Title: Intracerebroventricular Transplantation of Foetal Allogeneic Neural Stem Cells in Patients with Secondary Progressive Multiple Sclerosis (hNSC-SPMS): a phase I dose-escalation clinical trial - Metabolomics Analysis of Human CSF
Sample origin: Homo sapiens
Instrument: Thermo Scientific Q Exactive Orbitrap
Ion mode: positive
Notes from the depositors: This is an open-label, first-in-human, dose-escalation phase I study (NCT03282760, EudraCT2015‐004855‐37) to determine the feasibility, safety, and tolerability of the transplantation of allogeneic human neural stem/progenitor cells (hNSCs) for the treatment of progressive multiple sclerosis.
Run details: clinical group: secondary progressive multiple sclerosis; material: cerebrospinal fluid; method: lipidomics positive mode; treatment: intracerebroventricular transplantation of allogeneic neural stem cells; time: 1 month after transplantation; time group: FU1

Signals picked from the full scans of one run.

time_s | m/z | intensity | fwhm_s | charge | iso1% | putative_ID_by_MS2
17 | 396.7824 | 2.4e6 | 9 | - | - |
17 | 502.8299 | 2.3e6 | 10 | - | - |
17 | 478.7856 | 1.9e6 | 9 | - | - |
17 | 422.8237 | 1.7e6 | 10 | - | - |
17 | 360.8711 | 1.7e6 | 10 | - | - |
17 | 560.7887 | 1.7e6 | 10 | - | - |
17 | 500.8329 | 1.7e6 | 10 | - | - |
17 | 362.8681 | 1.7e6 | 10 | - | - |
17 | 398.7794 | 1.6e6 | 9 | - | - |
17 | 454.7410 | 1.6e6 | 9 | - | - |
17 | 135.0029 | 1.5e6 | 12 | - | - |
17 | 394.7854 | 1.5e6 | 9 | - | - |
17 | 338.8239 | 1.5e6 | 10 | - | - |
17 | 456.7379 | 1.5e6 | 9 | - | - |
17 | 383.1159 | 1.4e6 | 10 | - | - |
17 | 536.7442 | 1.4e6 | 9 | - | - |
17 | 582.8360 | 1.3e6 | 10 | - | - |
17 | 274.9644 | 1.3e6 | 10 | - | - |
17 | 480.7826 | 1.3e6 | 9 | - | - |
17 | 642.7915 | 1.2e6 | 10 | - | - |
17 | 244.0793 | 1.2e6 | 11 | - | - |
17 | 336.8266 | 1.2e6 | 9 | - | - |
17 | 476.7886 | 1.2e6 | 10 | - | - |
17 | 618.7472 | 1.2e6 | 9 | - | - |
17 | 538.7412 | 1.2e6 | 9 | - | - |
17 | 504.8269 | 1.1e6 | 10 | - | - |
17 | 514.6968 | 1.1e6 | 9 | - | - |
17 | 558.7916 | 1.0e6 | 10 | - | - |
17 | 512.6998 | 1.0e6 | 9 | - | - |
17 | 224.9036 | 1.0e6 | 10 | - | - |
17 | 562.7857 | 1.0e6 | 10 | - | - |
17 | 620.7443 | 1.0e6 | 9 | - | - |
17 | 594.7027 | 9.9e5 | 9 | - | - |
17 | 452.7439 | 9.7e5 | 9 | - | - |
17 | 596.6997 | 8.9e5 | 9 | - | - |
17 | 282.8622 | 8.3e5 | 10 | - | - |
17 | 534.7473 | 8.1e5 | 9 | - | - |
17 | 700.7499 | 8.0e5 | 10 | - | - |
17 | 640.7945 | 8.0e5 | 10 | - | - |
17 | 340.8209 | 7.7e5 | 9 | - | - |
17 | 678.7028 | 7.3e5 | 9 | - | - |
17 | 644.7886 | 7.3e5 | 10 | - | - |
17 | 572.6553 | 7.0e5 | 9 | - | - |
17 | 570.6583 | 6.6e5 | 7 | - | - |
17 | 676.7056 | 6.5e5 | 9 | - | - |
17 | 702.7472 | 6.5e5 | 9 | - | - |
17 | 616.7500 | 6.4e5 | 9 | - | - |
17 | 654.6583 | 6.2e5 | 7 | - | - |
17 | 782.7528 | 6.1e5 | 10 | - | - |
17 | 272.7946 | 5.7e5 | 9 | - | - |
17 | 652.6613 | 5.4e5 | 9 | - | - |
17 | 364.8653 | 5.3e5 | 10 | - | - |
17 | 400.7765 | 5.3e5 | 9 | - | - |
17 | 758.7082 | 5.2e5 | 10 | - | - |
17 | 458.7350 | 5.1e5 | 9 | - | - |
17 | 510.7028 | 5.0e5 | 7 | - | - |
17 | 736.6612 | 4.9e5 | 7 | - | - |
17 | 760.7057 | 4.8e5 | 9 | - | - |
17 | 310.8757 | 4.8e5 | 7 | - | - |
17 | 175.1190 | 4.7e5 | 11 | - | - | Arginine, C6H14N4O2 [M+H]+
17 | 540.7383 | 4.6e5 | 9 | - | - |
17 | 630.6139 | 4.6e5 | 7 | - | - |
17 | 516.6938 | 4.6e5 | 7 | - | - |
17 | 270.7975 | 4.5e5 | 7 | - | - |
17 | 734.6638 | 4.5e5 | 7 | - | - |
17 | 840.7115 | 4.5e5 | 9 | - | - |
17 | 574.6524 | 4.5e5 | 7 | - | - |
17 | 592.7057 | 4.4e5 | 7 | - | - |
17 | 164.9480 | 4.3e5 | 12 | - | - |
17 | 598.6966 | 4.2e5 | 7 | - | - |
17 | 482.7797 | 4.1e5 | 9 | - | - |
17 | 308.8787 | 4.1e5 | 9 | - | - |
17 | 674.7087 | 4.0e5 | 4 | - | - |
17 | 628.6169 | 3.8e5 | 7 | - | - |
17 | 698.7530 | 3.7e5 | 9 | - | - |
17 | 424.8206 | 3.7e5 | 9 | - | - |
17 | 250.9201 | 3.7e5 | 9 | - | - |
17 | 842.7091 | 3.7e5 | 7 | - | - |
17 | 818.6652 | 3.7e5 | 7 | - | - |
17 | 622.7412 | 3.5e5 | 9 | - | - |
17 | 738.6587 | 3.5e5 | 7 | - | - |
17 | 474.8819 | 3.5e5 | 9 | - | - |
17 | 656.6554 | 3.5e5 | 7 | - | - |
17 | 632.6112 | 3.5e5 | 7 | - | - |
17 | 472.8850 | 3.4e5 | 9 | - | - |
17 | 794.6204 | 3.3e5 | 7 | - | - |
17 | 436.8007 | 3.3e5 | 9 | - | - |
17 | 680.7002 | 3.3e5 | 7 | - | - |
18 | 244.9540 | 3.5e7 | 12 | 1 | 4 |
18 | 442.8742 | 4.3e6 | 11 | 1 | 7 |
18 | 384.9155 | 3.8e6 | 11 | 1 | 8 |
18 | 524.8776 | 2.3e6 | 11 | 1 | 10 |
18 | 302.9126 | 2.1e6 | 11 | - | - |
18 | 584.8331 | 1.8e6 | 10 | - | - |
18 | 606.8803 | 1.7e6 | 11 | 1 | 11 |
18 | 304.9096 | 1.4e6 | 11 | - | - |
18 | 446.8681 | 1.3e6 | 11 | - | - |
18 | 162.9509 | 1.3e6 | 12 | - | - |
18 | 666.8359 | 1.2e6 | 11 | - | - |
18 | 205.0683 | 1.2e6 | 12 | - | - |
18 | 219.0266 | 1.1e6 | 11 | - | - |
18 | 664.8389 | 1.0e6 | 11 | - | - |
18 | 748.8389 | 8.7e5 | 11 | - | - |
18 | 724.7944 | 8.1e5 | 11 | - | - |
18 | 586.8302 | 7.8e5 | 10 | - | - |
18 | 236.8834 | 7.4e5 | 11 | - | - |
18 | 528.8716 | 7.0e5 | 11 | - | - |
18 | 806.7974 | 6.4e5 | 11 | - | - |
18 | 726.7913 | 5.8e5 | 10 | - | - |
18 | 668.8330 | 5.7e5 | 11 | - | - |
18 | 175.0578 | 5.3e5 | 11 | - | - |
18 | 722.7975 | 5.2e5 | 11 | - | - |
18 | 610.8743 | 5.1e5 | 11 | - | - |
18 | 207.1105 | 5.1e5 | 10 | - | - |
18 | 166.0839 | 4.8e5 | 9 | - | - |
18 | 238.8806 | 4.6e5 | 11 | - | - |
18 | 864.7563 | 4.2e5 | 9 | - | - |
18 | 411.0936 | 4.1e5 | 22 | - | - |
18 | 784.7498 | 4.1e5 | 9 | - | - |
18 | 276.9617 | 4.0e5 | 10 | - | - |
18 | 808.7941 | 3.9e5 | 9 | - | - |
18 | 173.0421 | 3.8e5 | 10 | - | - |
18 | 460.8453 | 3.7e5 | 10 | - | - |
18 | 496.9294 | 3.6e5 | 11 | - | - |
18 | 750.8359 | 3.6e5 | 11 | - | - |
18 | 388.9093 | 3.6e5 | 12 | - | - |
18 | 458.8483 | 3.6e5 | 10 | - | - |
18 | 888.8003 | 3.5e5 | 9 | - | - |
18 | 331.0027 | 3.4e5 | 24 | - | - |
18 | 210.0502 | 3.3e5 | 12 | - | - |
19 | 466.9188 | 5.5e6 | 12 | 1 | 8 |
19 | 136.0482 | 4.0e6 | 5 | - | - |
19 | 299.0090 | 3.9e6 | 12 | 1 | 8 |
19 | 548.9219 | 3.3e6 | 12 | 1 | 11 |
19 | 326.9570 | 2.2e6 | 12 | - | - |
19 | 218.1000 | 2.1e6 | 6 | - | - |
19 | 268.1057 | 2.0e6 | 5 | 1 | 11 |
19 | 355.0464 | 1.8e6 | 6 | - | - |
19 | 202.9434 | 1.4e6 | 14 | - | - |
19 | 688.8832 | 1.3e6 | 12 | 1 | 20 |
19 | 485.1124 | 1.2e6 | 22 | 1 | 41 |
19 | 225.0345 | 9.7e5 | 14 | - | - |
19 | 772.8834 | 8.7e5 | 7 | - | - |
19 | 770.8861 | 8.5e5 | 7 | - | - |
19 | 254.0901 | 8.4e5 | 6 | - | - |
19 | 328.9540 | 6.9e5 | 12 | - | - |
19 | 746.8417 | 6.5e5 | 11 | - | - |
19 | 852.8891 | 5.7e5 | 6 | - | - |
19 | 854.8865 | 5.5e5 | 6 | - | - |
19 | 400.8637 | 5.5e5 | 11 | - | - |
19 | 830.8416 | 5.4e5 | 10 | - | - |
19 | 260.9021 | 5.1e5 | 12 | - | - |
19 | 204.9405 | 5.1e5 | 14 | - | - |
19 | 140.0682 | 4.9e5 | 9 | - | - |
19 | 470.9125 | 4.8e5 | 12 | - | - |
19 | 295.0252 | 4.6e5 | 9 | - | - |
19 | 176.0407 | 4.6e5 | 7 | - | - |
19 | 402.8608 | 4.4e5 | 11 | - | - |
19 | 828.8447 | 4.3e5 | 10 | - | - |
19 | 184.0946 | 4.2e5 | 9 | - | - |
19 | 526.7913 | 3.8e5 | 11 | - | - |
19 | 304.8263 | 3.8e5 | 14 | - | - |
19 | 912.8449 | 3.8e5 | 10 | - | - |
19 | 262.8991 | 3.8e5 | 11 | - | - |
19 | 520.9738 | 3.7e5 | 12 | - | - |
19 | 400.8897 | 3.4e5 | 11 | - | - |
19 | 692.8778 | 3.4e5 | 10 | - | - |
21 | 490.9632 | 9.5e6 | 7 | 1 | 11 |
21 | 408.9600 | 8.6e6 | 12 | 1 | 8 |
21 | 572.9662 | 5.5e6 | 7 | 1 | 12 |
21 | 654.9690 | 3.4e6 | 6 | 1 | 17 |
21 | 260.9279 | 3.0e6 | 12 | - | - |
21 | 630.9247 | 2.3e6 | 11 | 1 | 16 |
21 | 736.9719 | 2.3e6 | 5 | 1 | 19 |
21 | 712.9277 | 1.6e6 | 6 | 1 | 18 |
21 | 284.9933 | 1.4e6 | 6 | - | - |
21 | 818.9748 | 1.4e6 | 5 | 1 | 17 |
21 | 794.9304 | 1.2e6 | 6 | - | - |
21 | 262.9252 | 1.1e6 | 12 | - | - |
21 | 366.9497 | 9.8e5 | 6 | - | - |
21 | 322.0363 | 9.6e5 | 4 | - | - |
21 | 531.0026 | 8.4e5 | 5 | - | - |
21 | 240.0331 | 8.1e5 | 4 | - | - |
21 | 219.0829 | 7.8e5 | 10 | - | - |
21 | 506.9373 | 7.5e5 | 6 | - | - |
21 | 424.9083 | 7.2e5 | 7 | - | - |
21 | 424.9336 | 7.2e5 | 7 | - | - |
21 | 900.9776 | 7.0e5 | 4 | - | - |
21 | 796.9278 | 6.9e5 | 6 | - | - |
21 | 876.9336 | 6.4e5 | 9 | - | - |
21 | 463.0151 | 5.7e5 | 7 | - | - |
21 | 548.8384 | 5.7e5 | 7 | - | - |
21 | 545.0182 | 5.6e5 | 6 | - | - |
21 | 656.8835 | 5.6e5 | 5 | - | - |
21 | 437.0495 | 5.5e5 | 9 | - | - |
21 | 519.0528 | 5.4e5 | 5 | - | - |
21 | 818.8921 | 5.2e5 | 5 | - | - |
21 | 342.9051 | 5.1e5 | 12 | - | - |
21 | 550.8356 | 5.1e5 | 12 | - | - |
21 | 468.8326 | 4.9e5 | 7 | - | - |
21 | 878.9310 | 4.8e5 | 9 | - | - |
21 | 630.8410 | 4.8e5 | 11 | - | - |
21 | 482.8928 | 4.8e5 | 11 | - | - |
21 | 588.9399 | 4.7e5 | 5 | - | - |
21 | 613.0059 | 4.7e5 | 4 | - | - |
21 | 448.9991 | 4.6e5 | 5 | - | - |
21 | 426.9052 | 4.6e5 | 9 | - | - |
21 | 632.8389 | 4.2e5 | 11 | - | - |
21 | 712.8440 | 4.0e5 | 5 | - | - |
21 | 389.0406 | 3.6e5 | 6 | - | - |
21 | 714.8423 | 3.5e5 | 5 | - | - |
21 | 794.8480 | 3.4e5 | 5 | - | - |
21 | 484.8900 | 3.3e5 | 11 | - | - |
21 | 633.1497 | 3.3e5 | 20 | 1 | 53 |
21 | 564.8956 | 3.3e5 | 10 | - | - |
21 | 608.7943 | 3.3e5 | 10 | - | - |
21 | 506.9581 | 3.3e5 | 11 | - | - |
22 | 268.9982 | 9.2e7 | 7 | 1 | 7 |
22 | 186.9953 | 3.2e7 | 9 | 1 | 4 |
22 | 433.0044 | 2.8e7 | 7 | 1 | 11 |
22 | 515.0076 | 2.1e7 | 7 | 1 | 13 |
22 | 351.0014 | 9.8e6 | 7 | 1 | 9 |
22 | 597.0104 | 9.5e6 | 7 | 1 | 16 |
22 | 226.9878 | 6.4e6 | 7 | 1 | 4 |
22 | 284.9723 | 5.9e6 | 6 | 1 | 7 |
22 | 679.0133 | 5.0e6 | 6 | 1 | 19 |
22 | 538.9687 | 3.4e6 | 7 | 1 | 11 |
22 | 761.0162 | 2.6e6 | 6 | 1 | 20 |
22 | 620.9716 | 2.2e6 | 7 | 1 | 14 |
22 | 448.9783 | 2.1e6 | 6 | 1 | 12 |
22 | 313.0245 | 1.8e6 | 7 | 1 | 11 |
22 | 596.9276 | 1.7e6 | 6 | 1 | 15 |
22 | 202.9693 | 1.7e6 | 7 | - | - |
22 | 530.9815 | 1.5e6 | 6 | - | - |
22 | 702.9744 | 1.5e6 | 7 | 1 | 17 |
22 | 350.9182 | 1.4e6 | 7 | - | - |
22 | 277.9970 | 1.4e6 | 6 | - | - |
22 | 390.9938 | 1.4e6 | 7 | - | - |
22 | 843.0194 | 1.4e6 | 5 | - | - |
22 | 678.9306 | 1.3e6 | 5 | 1 | 15 |
22 | 572.8828 | 1.1e6 | 6 | - | - |
22 | 559.0338 | 1.1e6 | 7 | 1 | 14 |
22 | 366.9753 | 1.0e6 | 7 | - | - |
22 | 448.9532 | 9.9e5 | 6 | - | - |
22 | 279.9941 | 9.8e5 | 6 | - | - |
22 | 784.9771 | 9.0e5 | 7 | - | - |
22 | 477.0308 | 8.8e5 | 7 | - | - |
22 | 760.9336 | 8.6e5 | 5 | - | - |
22 | 654.8858 | 8.5e5 | 6 | - | - |
22 | 492.8768 | 8.4e5 | 6 | - | - |
22 | 574.8800 | 7.1e5 | 6 | - | - |
22 | 308.9909 | 6.9e5 | 7 | - | - |
22 | 472.9970 | 6.8e5 | 6 | - | - |
22 | 736.8886 | 6.7e5 | 5 | - | - |
22 | 326.8737 | 6.4e5 | 7 | - | - |
22 | 146.0188 | 6.4e5 | 10 | - | - |
22 | 612.9840 | 6.0e5 | 6 | - | - |
22 | 925.0217 | 5.6e5 | 5 | - | - |
22 | 842.9362 | 5.6e5 | 5 | - | - |
22 | 641.0365 | 5.5e5 | 7 | - | - |
22 | 270.9121 | 5.5e5 | 7 | - | - |
22 | 242.9618 | 5.0e5 | 7 | - | - |
22 | 434.9178 | 4.8e5 | 6 | - | - |
22 | 866.9802 | 4.8e5 | 6 | - | - |
22 | 352.9150 | 4.4e5 | 6 | - | - |
22 | 410.8737 | 4.1e5 | 10 | - | - |
22 | 738.8867 | 3.9e5 | 5 | - | - |
22 | 534.9894 | 3.9e5 | 5 | - | - |
22 | 328.8707 | 3.6e5 | 12 | - | - |
22 | 472.9139 | 3.5e5 | 5 | - | - |
23 | 292.9594 | 9.4e6 | 7 | 1 | 6 |
23 | 456.9655 | 3.4e6 | 7 | 1 | 9 |
23 | 128.9535 | 3.0e6 | 7 | - | - |
23 | 374.9625 | 2.9e6 | 7 | - | - |
23 | 339.0541 | 1.9e6 | 6 | 1 | 19 |
23 | 250.9490 | 1.0e6 | 6 | - | - |
23 | 308.9334 | 7.5e5 | 7 | - | - |
23 | 144.9848 | 6.9e5 | 9 | - | - |
23 | 332.9519 | 6.8e5 | 6 | - | - |
23 | 144.9274 | 6.3e5 | 7 | - | - |
23 | 414.9549 | 5.1e5 | 6 | - | - |
23 | 316.9206 | 5.0e5 | 6 | - | - |
23 | 496.9579 | 4.5e5 | 5 | - | - |
23 | 191.0766 | 4.4e5 | 10 | - | - |
23 | 390.9106 | 4.3e5 | 5 | - | - |
23 | 308.9077 | 4.2e5 | 6 | - | - |
23 | 398.9235 | 3.8e5 | 5 | - | - |
23 | 620.8881 | 3.4e5 | 5 | - | - |
23 | 562.9299 | 3.2e5 | 5 | - | - |
23 | 480.9268 | 3.2e5 | 5 | - | - |
24 | 559.1312 | 9.2e5 | 22 | 1 | 48 |
24 | 265.0353 | 5.0e5 | 6 | - | - |
24 | 355.0281 | 3.3e5 | 5 | - | - |
25 | 263.0560 | 5.2e6 | 6 | - | - |
25 | 264.0548 | 7.3e5 | 5 | - | - |
28 | 247.0038 | 1.1e6 | 37 | 1 | 13 |
28 | 262.9817 | 3.8e5 | 46 | - | - |
29 | 473.2642 | 2.3e7 | 8 | 1 | 29 |
29 | 453.1668 | 2.2e7 | 5 | 1 | 27 |
29 | 437.1930 | 1.7e7 | 5 | 1 | 26 |
29 | 415.2110 | 1.5e7 | 6 | 1 | 28 |
29 | 432.2377 | 2.4e6 | 5 | 1 | 28 |
29 | 329.0068 | 1.4e6 | 32 | 1 | 18 |
29 | 344.9843 | 6.6e5 | 33 | 1 | 9 |
29 | 460.2689 | 6.5e5 | 6 | 1 | 29 |
29 | 411.0099 | 5.9e5 | 23 | 1 | 20 |
29 | 493.0129 | 5.8e5 | 23 | 1 | 24 |
29 | 281.1381 | 5.1e5 | 4 | 1 | 10 | C15H21O5+
29 | 502.3159 | 3.5e5 | 5 | 1 | 28 |
29 | 575.0159 | 3.3e5 | 17 | 1 | 26 |
38 | 413.0729 | 7.1e5 | 6 | 1 | 27 |
38 | 429.0470 | 3.5e5 | 6 | 1 | 30 |
40 | 263.0560 | 4.0e6 | 6 | - | - |
40 | 285.0380 | 6.0e5 | 6 | - | - |
40 | 264.0557 | 5.4e5 | 6 | 1 | 9 |
40 | 323.0647 | 4.5e5 | 8 | 1 | 28 |
40 | 265.0530 | 4.1e5 | 6 | - | - |
46 | 223.0635 | 2.5e7 | 8 | 1 | 1 |
46 | 337.0746 | 1.8e7 | 8 | 1 | 24 |
46 | 297.0822 | 9.9e6 | 6 | - | - |
46 | 299.0615 | 5.2e6 | 8 | - | - |
46 | 225.0428 | 5.0e6 | 8 | 1 | 3 |
46 | 224.0625 | 3.2e6 | 8 | 1 | 9 |
46 | 315.0927 | 2.8e6 | 6 | - | - |
46 | 341.1083 | 2.6e6 | 6 | 1 | 21 |
46 | 353.0485 | 2.6e6 | 8 | 1 | 21 |
46 | 283.1210 | 2.5e6 | 8 | - | - |
46 | 298.0816 | 2.0e6 | 6 | - | - |
46 | 281.0507 | 1.9e6 | 6 | - | - |
46 | 227.0219 | 1.7e6 | 8 | - | - |
46 | 332.1193 | 1.5e6 | 6 | - | - |
46 | 264.0900 | 1.5e6 | 8 | - | - |
46 | 248.0587 | 1.4e6 | 8 | - | - |
46 | 299.0786 | 1.4e6 | 6 | 1 | 13 |
46 | 250.0380 | 1.2e6 | 8 | - | - |
46 | 322.0775 | 1.1e6 | 6 | 1 | 18 |
46 | 285.1002 | 1.1e6 | 8 | - | - |
46 | 300.0606 | 1.1e6 | 8 | - | - |
46 | 229.0013 | 8.9e5 | 8 | - | - |
46 | 301.0582 | 7.2e5 | 8 | - | - |
46 | 287.0795 | 6.6e5 | 8 | - | - |
46 | 226.0422 | 6.5e5 | 8 | 1 | 10 |
46 | 252.0172 | 6.0e5 | 8 | - | - |
46 | 269.0689 | 5.9e5 | 8 | - | - |
46 | 267.0897 | 5.7e5 | 8 | - | - |
46 | 316.0920 | 5.2e5 | 6 | - | - |
46 | 207.0316 | 5.2e5 | 8 | - | - |
46 | 317.0894 | 3.8e5 | 6 | - | - |
46 | 359.0564 | 3.8e5 | 5 | 1 | 22 |
46 | 282.0502 | 3.5e5 | 6 | - | - |
46 | 289.0588 | 3.4e5 | 8 | - | - |
47 | 415.2110 | 1.8e7 | 8 | 1 | 26 |
47 | 453.1669 | 8.8e6 | 9 | 1 | 26 |
47 | 432.2377 | 3.3e6 | 6 | 1 | 27 |
47 | 867.3704 | 1.1e6 | 6 | 1 | 55 |
47 | 281.1381 | 6.0e5 | 6 | 1 | 16 |
47 | 851.3965 | 5.7e5 | 6 | 1 | 53 |
48 | 473.2642 | 2.5e7 | 10 | 1 | 29 |
48 | 460.2689 | 1.7e6 | 8 | 1 | 29 |
48 | 502.3159 | 6.6e5 | 8 | 1 | 28 |
52 | 165.0509 | 1.1e6 | 75 | 1 | 4 |
52 | 225.1082 | 7.1e5 | 64 | - | - |
63 | 413.0729 | 3.3e5 | 9 | 1 | 28 |
65 | 181.0284 | 4.5e5 | 61 | - | - |
67 | 184.0818 | 2.0e6 | 106 | 1 | 10 |
69 | 353.0487 | 1.3e6 | 10 | 1 | 24 |
70 | 337.0747 | 1.2e7 | 6 | 1 | 22 |
70 | 315.0927 | 3.8e6 | 7 | - | - |
70 | 332.1192 | 2.2e6 | 7 | - | - |
70 | 316.0921 | 8.2e5 | 7 | - | - |
70 | 317.0894 | 5.1e5 | 7 | - | - |
70 | 333.1186 | 4.7e5 | 6 | - | - |
70 | 397.0832 | 4.1e5 | 6 | 1 | 35 |
72 | 223.0635 | 7.1e7 | 7 | 1 | 1 |
72 | 225.0428 | 1.6e7 | 7 | - | - |
72 | 224.0626 | 9.4e6 | 7 | 1 | 9 |
72 | 283.1210 | 7.0e6 | 7 | 1 | 12 |
72 | 227.0219 | 5.4e6 | 7 | - | - |
72 | 248.0587 | 4.8e6 | 7 | - | - |
72 | 250.0380 | 3.5e6 | 7 | - | - |
72 | 264.0900 | 3.3e6 | 7 | - | - |
72 | 285.1003 | 3.1e6 | 7 | - | - |
72 | 229.0013 | 3.0e6 | 7 | - | - |
72 | 269.0689 | 1.6e6 | 7 | - | - |
72 | 227.0395 | 1.6e6 | 7 | - | - |
72 | 267.0897 | 1.3e6 | 9 | - | - |
72 | 289.0588 | 1.1e6 | 7 | - | - |
72 | 271.0481 | 8.0e5 | 7 | - | - |
72 | 266.0692 | 7.0e5 | 7 | - | - |
72 | 249.0574 | 6.2e5 | 6 | - | - |
72 | 229.0189 | 5.6e5 | 7 | - | - |
72 | 329.1264 | 5.0e5 | 11 | 1 | 16 |
72 | 265.0892 | 4.9e5 | 7 | 1 | 10 |
72 | 331.1056 | 4.8e5 | 10 | - | - |
72 | 250.0555 | 4.5e5 | 6 | - | - |
72 | 286.0995 | 3.9e5 | 7 | - | - |
72 | 230.0005 | 3.8e5 | 7 | - | - |
72 | 252.0349 | 3.3e5 | 7 | - | - |
72 | 208.0311 | 3.3e5 | 6 | - | - |
73 | 297.0823 | 6.7e7 | 7 | 1 | 23 |
